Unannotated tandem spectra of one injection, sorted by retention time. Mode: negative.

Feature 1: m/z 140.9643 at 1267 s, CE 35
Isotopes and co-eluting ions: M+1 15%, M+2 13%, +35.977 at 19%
(74.9924 100) (75.9932 8)

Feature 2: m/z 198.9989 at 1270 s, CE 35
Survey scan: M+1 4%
(58.9925 25) (68.9943 28) (78.9575 3) (128.9955 100) (146.9861 14) (154.9586 17)

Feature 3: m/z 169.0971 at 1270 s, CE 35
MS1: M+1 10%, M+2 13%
(87.9368 7) (94.9914 18) (120.0667 7) (125.0960 14) (142.1219 12) (150.9369 18) (157.8809 7) (166.0204 7) (169.0973 100)

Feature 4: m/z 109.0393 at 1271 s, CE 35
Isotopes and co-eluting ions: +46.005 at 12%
(53.4165 100) (67.9192 96) (77.2370 97)

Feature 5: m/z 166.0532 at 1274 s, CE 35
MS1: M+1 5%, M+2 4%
(60.9917 2) (68.9944 11) (79.9559 35) (80.9637 3) (122.9660 6) (140.9767 3) (166.0531 100)

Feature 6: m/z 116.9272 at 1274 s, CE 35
(59.0123 4) (60.9917 68) (71.0489 3) (72.9683 26) (73.0281 24) (74.9923 11) (99.9244 15) (114.0190 3) (116.9271 100)

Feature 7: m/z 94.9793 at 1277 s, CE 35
(76.9686 100) (94.9793 75)

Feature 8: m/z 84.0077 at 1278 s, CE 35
(51.3337 76) (53.5698 84) (61.0973 83) (65.3557 85) (76.0683 100)

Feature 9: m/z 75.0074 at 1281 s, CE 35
(53.5129 2) (54.1550 2) (58.2517 2) (67.4092 2) (72.9919 4) (75.0073 100)

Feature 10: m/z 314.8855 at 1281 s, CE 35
(77.0291 6) (169.0984 6) (186.2184 5) (192.8462 7) (274.7193 6) (274.8915 9) (278.8737 8) (290.0421 7) (296.8747 100) (296.9037 9) (314.8837 71)

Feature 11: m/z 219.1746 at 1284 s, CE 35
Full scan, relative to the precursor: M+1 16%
(219.0789 1) (219.1012 1) (219.1747 100) (219.2601 1)

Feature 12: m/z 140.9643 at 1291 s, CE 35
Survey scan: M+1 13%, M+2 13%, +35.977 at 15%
(74.9923 100) (75.9933 5)

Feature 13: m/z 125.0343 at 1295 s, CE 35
(55.8408 72) (87.2179 76) (91.2444 100)

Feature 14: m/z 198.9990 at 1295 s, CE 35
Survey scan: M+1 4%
(58.9925 22) (68.9943 25) (78.9575 5) (128.9955 100) (146.9865 13) (154.9585 17)

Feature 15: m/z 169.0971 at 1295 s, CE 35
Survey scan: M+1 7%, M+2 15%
(70.0410 6) (71.0125 12) (94.9915 21) (125.0957 14) (150.9367 10) (169.0971 100)

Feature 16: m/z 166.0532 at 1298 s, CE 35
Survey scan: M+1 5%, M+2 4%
(60.9918 2) (68.9943 10) (79.9559 34) (80.9638 3) (122.9661 6) (140.9768 3) (166.0530 100)

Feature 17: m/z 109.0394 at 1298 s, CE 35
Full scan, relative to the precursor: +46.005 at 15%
(73.3732 98) (89.8600 100) (91.4193 91)

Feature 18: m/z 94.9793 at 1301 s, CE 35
(76.9686 100) (94.9793 77)

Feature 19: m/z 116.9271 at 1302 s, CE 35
(59.0126 3) (60.9917 86) (72.9683 29) (73.0281 29) (74.9923 15) (90.9697 6) (99.0075 4) (99.9244 19) (116.9271 100)

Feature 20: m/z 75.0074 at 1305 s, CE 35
(53.8209 3) (56.5156 3) (56.8015 3) (58.2415 3) (60.2588 3) (66.2669 3) (67.0411 3) (72.9917 5) (73.0281 4) (75.0073 100)

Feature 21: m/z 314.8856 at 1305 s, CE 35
(78.9577 8) (221.1852 6) (254.7228 7) (274.8924 10) (296.8741 100) (296.9038 10) (314.8837 72)

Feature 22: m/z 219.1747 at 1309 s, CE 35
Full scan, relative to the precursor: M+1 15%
(219.0902 1) (219.1747 100) (219.2103 1) (219.2480 1) (219.2712 1)

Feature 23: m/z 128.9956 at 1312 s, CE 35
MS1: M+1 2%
(58.9925 73) (68.9943 83) (83.0483 3) (85.0281 9) (128.9955 100)

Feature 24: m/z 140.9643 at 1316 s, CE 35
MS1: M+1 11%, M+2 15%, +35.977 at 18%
(74.9924 100) (75.9931 6) (140.9644 4)

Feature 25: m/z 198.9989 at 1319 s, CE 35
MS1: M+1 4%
(58.9925 19) (68.9943 26) (78.9575 3) (128.9955 100) (146.9864 13) (154.9587 16)

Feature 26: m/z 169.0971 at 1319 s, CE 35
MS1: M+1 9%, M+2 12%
(53.0405 8) (71.0119 9) (94.9916 19) (125.0962 13) (142.1222 12) (150.9366 21) (169.0972 100)

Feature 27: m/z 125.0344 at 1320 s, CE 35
(50.7465 47) (80.2584 60) (83.5249 58) (91.2539 69) (91.7272 63) (125.0340 100)

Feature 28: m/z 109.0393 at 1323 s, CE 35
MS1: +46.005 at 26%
(67.4108 91) (81.1067 100) (98.1563 100)

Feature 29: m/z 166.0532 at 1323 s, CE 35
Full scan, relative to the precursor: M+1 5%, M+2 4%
(60.9917 1) (68.9943 10) (79.9559 35) (80.9637 3) (122.9661 5) (140.9766 3) (166.0530 100)

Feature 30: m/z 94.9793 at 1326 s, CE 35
(76.9686 100) (94.9792 74)

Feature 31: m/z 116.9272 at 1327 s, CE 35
(59.0124 5) (60.0316 3) (60.9917 80) (72.9684 29) (73.0280 33) (74.9924 14) (90.9698 6) (99.9242 20) (116.9272 100)

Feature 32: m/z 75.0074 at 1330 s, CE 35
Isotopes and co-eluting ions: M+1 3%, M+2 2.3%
(55.3921 3) (69.1242 3) (72.9918 4) (75.0073 100)

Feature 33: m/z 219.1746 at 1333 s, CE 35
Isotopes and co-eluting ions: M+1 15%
(219.0805 1) (219.1401 1) (219.1747 100) (219.2191 1) (219.2565 1)

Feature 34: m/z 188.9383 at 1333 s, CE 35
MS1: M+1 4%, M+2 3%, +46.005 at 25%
(56.9944 78) (59.0175 5) (59.9839 11) (69.0911 4) (74.9922 8) (86.0538 4) (90.9698 6) (114.9638 15) (148.9607 38) (162.9589 6) (188.9384 100)

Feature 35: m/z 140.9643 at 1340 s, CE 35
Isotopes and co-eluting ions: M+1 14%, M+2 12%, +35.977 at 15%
(74.9924 100) (75.9931 7) (140.9647 3)

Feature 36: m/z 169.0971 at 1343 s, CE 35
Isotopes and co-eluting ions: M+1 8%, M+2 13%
(51.0268 6) (60.9530 7) (75.0146 7) (87.9270 7) (94.9915 25) (100.0780 7) (107.0363 7) (125.0959 15) (138.8860 7) (150.9368 20) (169.0971 100)

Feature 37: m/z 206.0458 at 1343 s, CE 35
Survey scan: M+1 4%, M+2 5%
(56.9944 5) (74.9924 14) (79.9559 9) (140.9644 10) (158.9753 4) (166.0532 100) (188.9382 10)

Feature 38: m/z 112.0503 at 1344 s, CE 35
(56.0143 4) (68.9943 36) (85.9667 6) (108.0311 5) (112.0504 100)

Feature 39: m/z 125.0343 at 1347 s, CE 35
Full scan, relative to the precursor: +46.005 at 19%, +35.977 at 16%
(50.8623 74) (51.4610 66) (68.7226 91) (84.7620 91) (90.4524 80) (104.7102 89) (122.6287 100)

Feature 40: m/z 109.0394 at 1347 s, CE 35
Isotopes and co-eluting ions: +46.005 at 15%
(57.7895 100) (58.3378 85) (75.5002 85)

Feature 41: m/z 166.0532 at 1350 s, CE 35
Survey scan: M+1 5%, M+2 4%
(60.9916 1) (68.9944 10) (79.9559 35) (80.9638 3) (122.9662 5) (140.9768 3) (166.0531 100)

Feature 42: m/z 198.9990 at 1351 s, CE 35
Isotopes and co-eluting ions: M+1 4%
(58.9925 24) (68.9944 26) (78.9580 3) (128.9955 100) (146.9863 15) (154.9586 14) (172.9761 4)

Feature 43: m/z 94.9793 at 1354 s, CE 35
(76.9686 100) (94.9792 74)

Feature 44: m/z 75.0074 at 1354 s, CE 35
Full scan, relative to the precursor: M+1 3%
(63.9813 3) (72.9919 4) (73.0280 3) (75.0074 100)

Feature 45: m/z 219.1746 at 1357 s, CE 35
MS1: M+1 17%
(219.0864 1) (219.1401 1) (219.1747 100) (219.2194 1) (219.2517 1)

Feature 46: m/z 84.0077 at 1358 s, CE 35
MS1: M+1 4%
(56.1569 94) (62.1713 100)

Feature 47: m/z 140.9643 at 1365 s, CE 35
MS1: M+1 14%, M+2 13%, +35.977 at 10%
(56.9944 4) (74.9924 100) (75.9932 7) (140.9642 3)

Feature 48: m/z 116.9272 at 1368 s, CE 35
(60.9917 42) (72.9684 18) (73.0281 17) (74.9924 4) (99.9243 16) (116.9271 100)

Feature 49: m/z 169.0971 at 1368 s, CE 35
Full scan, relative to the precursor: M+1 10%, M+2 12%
(52.0112 6) (59.9186 5) (82.8719 7) (125.0965 11) (150.1263 6) (150.9377 9) (169.0970 100)

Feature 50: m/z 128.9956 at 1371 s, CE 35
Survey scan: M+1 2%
(58.9925 72) (68.9943 64) (85.0280 8) (110.9943 3) (128.9955 100)

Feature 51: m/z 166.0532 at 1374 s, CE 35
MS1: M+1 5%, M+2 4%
(68.9944 7) (79.9559 36) (80.9637 3) (122.9663 4) (140.9768 2) (166.0531 100)

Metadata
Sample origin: Mus musculus
MS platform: Thermo Q Exactive Orbitrap
Material: fetal brain
Treatment: 13C-glucose infusion of dam for 3 hours
Health: normal pregnancy (euglycemic)
Genotype: wild type dam
Time: embryonic day 18
Sample: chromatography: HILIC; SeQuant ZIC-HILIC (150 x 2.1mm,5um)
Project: Atlas of fetal metabolism during mid-to-late gestation and diabetic pregnancy!
